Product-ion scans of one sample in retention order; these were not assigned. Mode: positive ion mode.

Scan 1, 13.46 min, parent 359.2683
         质荷比         相对强度
=========================
    359.2671          999
    357.2524          144

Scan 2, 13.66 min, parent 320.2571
         质荷比         相对强度
=========================
    320.2563          999
    305.2131           37

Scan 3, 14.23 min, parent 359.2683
         质荷比         相对强度
=========================
    359.2667          999

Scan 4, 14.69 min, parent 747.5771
         质荷比         相对强度
=========================
    385.2821          999
    386.2856          183
    387.2956          107

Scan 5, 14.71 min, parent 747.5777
         质荷比         相对强度
=========================
    385.2824          999
    386.2857          203
    387.2970          150

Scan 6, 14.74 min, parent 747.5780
         质荷比         相对强度
=========================
    385.2825          999
    386.2861          190
    387.2973          160

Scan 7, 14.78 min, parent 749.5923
         质荷比         相对强度
=========================
    385.2821          999
    387.2973          305
    386.2857          248
    388.3013           52

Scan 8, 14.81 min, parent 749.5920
         质荷比         相对强度
=========================
    385.2824          999
    387.2973          334
    386.2858          257
    388.3013           58

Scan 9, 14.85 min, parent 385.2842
         质荷比         相对强度
=========================
    385.2823          999

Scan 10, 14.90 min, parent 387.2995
         质荷比         相对强度
=========================
    387.2976          999
    385.2819          440

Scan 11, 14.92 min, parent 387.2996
         质荷比         相对强度
=========================
    387.2979          999
    385.2820          255

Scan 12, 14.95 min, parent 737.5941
         质荷比         相对强度
=========================
    373.2825          999
    387.2976          609
    374.2856          231
    385.2821          136
    388.3016          133

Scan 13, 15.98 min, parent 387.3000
         质荷比         相对强度
=========================
    387.2982          999
    150.0577           19

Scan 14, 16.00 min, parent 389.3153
         质荷比         相对强度
=========================
    389.3137          999
    387.2982          328
    120.0803           29
    166.0869           23
    150.0588           22

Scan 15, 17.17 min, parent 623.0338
         质荷比         相对强度
=========================
    623.0318          999
    540.0070          808
    477.9895          530
    393.9716          477
    331.9544          381
    475.9934          377
    455.9880          337
    558.0172          302
    413.9773          297
    351.9606          261
    415.9723          242
    289.9423          238
    248.0976          160
    269.9377          151
    125.9912          150
    115.0864          134
    541.0110          132
    333.9502          130
    457.9825          119
    353.9563          117
    291.9393          116
    274.9330          107
    247.9321          105
    329.9575          104
    373.9637          103
    290.9273          101
    311.9468          101
    395.9684           99

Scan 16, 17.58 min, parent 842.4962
         质荷比         相对强度
=========================
    311.2579          999
    842.4916          542
    312.2620          207
    155.0103          176
    237.2226           79
    434.2676           68
    280.2647           54

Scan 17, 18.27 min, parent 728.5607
         质荷比         相对强度
=========================
    115.0862          999
    728.5577          386
     70.0655          169
    116.0890           68
     83.0852           43

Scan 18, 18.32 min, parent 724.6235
         质荷比         相对强度
=========================
    115.0863          999
    724.6183          459
     70.0645          132
    120.9657           67
    141.0654           51

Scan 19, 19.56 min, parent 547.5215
         质荷比         相对强度
=========================
    210.1853          999
    547.5188          268
    227.2119          167
    211.1882          109

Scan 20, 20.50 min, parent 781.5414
         质荷比         相对强度
=========================
    781.5361          999
    115.0870           96
    197.0806           70
    148.0030           52

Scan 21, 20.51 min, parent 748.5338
         质荷比         相对强度
=========================
    115.0863          999
    748.5325          537
     70.0646          155
    351.3017           96
    141.0651           50

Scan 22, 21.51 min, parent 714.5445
         质荷比         相对强度
=========================
    115.0863          999
    714.5444          436
     70.0652          149
    575.5024          138
     95.0858           47

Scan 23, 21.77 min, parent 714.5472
         质荷比         相对强度
=========================
    115.0865          999
    714.5453          396
     70.0657           87
    351.3030           69
     95.0850           55

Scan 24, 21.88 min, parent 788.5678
         质荷比         相对强度
=========================
    115.0862          999
    788.5629          592
     70.0646          125
    377.3166           71
    141.0647           50

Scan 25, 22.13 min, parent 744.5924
         质荷比         相对强度
=========================
    196.0967          999
    115.0864          341
    742.5753           98
    197.0999           89
    744.5858           60
    726.5786           47

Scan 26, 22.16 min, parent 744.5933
         质荷比         相对强度
=========================
    196.0968          999
    115.0864          400
    742.5745          105
    197.1003           94
    744.5865           64
    726.5796           52
    197.0830           52
    184.0972           43
     70.0649           41

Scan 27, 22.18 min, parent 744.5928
         质荷比         相对强度
=========================
    196.0972          999
    115.0867          386
    742.5761          126
    197.1002          103
    744.5878           68
    726.5845           63
    197.0819           59
     70.0656           49
    184.0971           45

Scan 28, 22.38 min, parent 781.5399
         质荷比         相对强度
=========================
    781.5376          999
    115.0865           99
    201.1259           25
    260.1751           24
    272.1011           16

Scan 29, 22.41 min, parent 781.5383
         质荷比         相对强度
=========================
    781.5369          999
    115.0863           78
    201.1243           23
    260.1746           16
    257.0785           14

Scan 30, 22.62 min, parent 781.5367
         质荷比         相对强度
=========================
    781.5345          999
    115.0863           49

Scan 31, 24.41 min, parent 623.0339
         质荷比         相对强度
=========================
    623.0322          999
    540.0068          800
    393.9706          416
    477.9896          399
    475.9937          328
    413.9773          257
    331.9554          253
    558.0164          244
    455.9857          241
    351.9609          218
    415.9746          165
    125.9925          159
    289.9443          158
    290.9313          136
    329.9580          125
    395.9690           99

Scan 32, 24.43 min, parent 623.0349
         质荷比         相对强度
=========================
    623.0313          999
    540.0061          771
    477.9903          513
    393.9723          511
    415.9735          359
    475.9933          340
    558.0168          338
    413.9772          310
    331.9538          309
    455.9883          301
    351.9589          242
    289.9449          230
    269.9372          146

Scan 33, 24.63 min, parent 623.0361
         质荷比         相对强度
=========================
    623.0325          999
    540.0056          886
    393.9725          440
    477.9902          424
    475.9948          370
    558.0194          301
    455.9882          292
    413.9798          272
    331.9525          241
    289.9436          194
    125.9919          165
    351.9640          150

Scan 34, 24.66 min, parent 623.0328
         质荷比         相对强度
=========================
    623.0303          999
    540.0085          669
    477.9889          341
    393.9711          276
    455.9875          250
    558.0150          243
    331.9543          227
    475.9951          217
    413.9781          158
    415.9722          157
    289.9433          154
    269.9372          122
    351.9620          115
    125.9906           92

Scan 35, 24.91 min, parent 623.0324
         质荷比         相对强度
=========================
    623.0330          999
    540.0059          735
    477.9897          420
    393.9699          383
    475.9951          312
    455.9885          287
    331.9549          257
    558.0154          243
    415.9699          178
    289.9439          146

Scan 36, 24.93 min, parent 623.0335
         质荷比         相对强度
=========================
    623.0327          999
    540.0050          710
    393.9710          490
    477.9915          416
    413.9771          317
    331.9536          289
    558.0189          287
    475.9950          240
    415.9731          221
    455.9888          208
    351.9617          173
    125.9916          168
    289.9410          144
    269.9388          120

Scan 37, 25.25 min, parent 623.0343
         质荷比         相对强度
=========================
    623.0289          999
    540.0060          867
    477.9904          446

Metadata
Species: Vibrio coralliilyticus
MS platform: impact II
Preparation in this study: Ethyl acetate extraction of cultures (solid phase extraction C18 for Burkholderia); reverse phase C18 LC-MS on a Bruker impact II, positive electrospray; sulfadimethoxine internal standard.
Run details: extract: fresh (wet) material; material: bacterial culture from coral isolate
